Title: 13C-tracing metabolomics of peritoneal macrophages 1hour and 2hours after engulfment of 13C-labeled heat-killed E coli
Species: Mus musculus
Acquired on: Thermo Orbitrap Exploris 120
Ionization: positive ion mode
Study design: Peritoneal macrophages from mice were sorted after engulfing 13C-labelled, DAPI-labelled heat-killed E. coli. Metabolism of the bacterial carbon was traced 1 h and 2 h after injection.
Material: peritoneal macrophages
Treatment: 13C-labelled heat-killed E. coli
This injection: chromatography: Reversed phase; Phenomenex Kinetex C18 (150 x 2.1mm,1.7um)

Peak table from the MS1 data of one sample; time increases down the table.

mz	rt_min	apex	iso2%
353.294	2.83	6.9e4	-
328.194	2.83	5.1e4	-
344.791	2.83	4.8e4	-
111.092	2.83	9.5e5	-
101.071	2.83	8.8e5	-
112.087	2.83	8.5e5	-
153.113	2.83	8.0e5	-
138.103	2.83	3.9e5	-
99.092	2.83	3.7e5	-
140.118	2.83	2.8e5	-
114.103	2.83	2.2e5	-
98.072	2.83	1.9e5	-
131.082	2.83	1.8e5	-
129.066	2.83	1.6e5	-
125.107	2.83	1.6e5	-
101.108	2.83	1.5e5	-
86.079	2.83	1.4e5	-
103.087	2.83	1.4e5	-
142.134	2.83	1.3e5	-
193.145	2.83	1.1e5	-
130.134	2.83	7.7e4	-
788.520	2.83	7.7e4	-
183.160	2.83	7.3e4	-
135.067	2.83	4.6e4	-
133.530	2.84	5.7e4	-
480.345	2.84	9.1e4	-
185.989	2.84	8.1e4	-
133.033	2.84	5.4e4	-
282.279	2.86	3.0e5	-
107.061	2.86	1.5e5	-
129.066	2.86	1.4e5	-
125.071	2.86	1.4e5	-
76.039	2.86	1.4e5	-
353.299	2.86	6.3e4	-
87.092	2.87	8.7e5	-
128.118	2.87	8.4e5	-
99.092	2.87	2.4e5	-
112.520	2.87	1.8e5	-
226.012	2.88	1.2e5	-
161.970	2.88	5.7e4	-
158.986	2.88	5.1e4	-
705.581	2.88	5.5e5	-
767.542	2.88	1.8e5	-
718.575	2.88	1.5e5	-
776.560	2.88	1.5e5	-
745.558	2.88	1.3e5	-
467.333	2.88	1.0e5	-
232.182	2.88	5.6e4	-
121.064	2.88	5.5e4	-
74.060	2.89	2.6e5	-
100.059	2.89	5.2e4	-
466.329	2.90	3.7e5	-
488.311	2.90	7.9e4	-
726.059	2.90	4.8e4	-
283.282	2.91	4.7e4	-
746.569	2.91	6.0e4	-
397.383	2.91	5.6e4	-
112.520	2.92	1.7e5	-
754.061	2.92	4.7e4	-
343.131	2.93	5.2e4	-
413.324	2.93	3.2e5	-
226.180	2.93	2.1e5	-
408.308	2.93	1.4e5	-
228.196	2.93	1.2e5	-
209.154	2.93	6.1e4	-
142.098	2.94	1.3e5	-
753.054	2.94	5.0e4	-
744.555	2.95	3.0e5	-
192.124	2.95	2.2e5	-
208.156	2.95	1.4e5	-
86.079	2.95	1.1e5	-
154.117	2.95	5.5e4	-
628.500	2.95	5.0e4	-
167.129	2.95	4.3e5	-
155.129	2.95	3.0e5	-
169.145	2.95	2.3e5	-
152.118	2.95	2.3e5	-
194.140	2.95	2.1e5	-
150.103	2.95	2.1e5	-
175.098	2.95	1.7e5	-
180.124	2.95	1.6e5	-
202.109	2.95	1.6e5	-
702.544	2.95	1.2e5	-
166.134	2.95	1.1e5	-
183.124	2.95	7.2e4	-
216.125	2.95	6.0e4	-
249.182	2.95	5.2e4	-
156.150	2.95	5.1e4	-
206.104	2.95	4.9e4	-
156.113	2.95	4.8e4	-
234.171	2.95	4.8e4	-
87.092	2.96	8.8e5	-
128.118	2.96	8.5e5	-
136.087	2.96	2.4e5	-
140.118	2.96	2.2e5	-
131.082	2.96	1.3e5	-
115.087	2.96	1.1e5	-
142.134	2.96	9.0e4	-
169.108	2.96	6.6e4	-
129.102	2.96	5.1e4	-
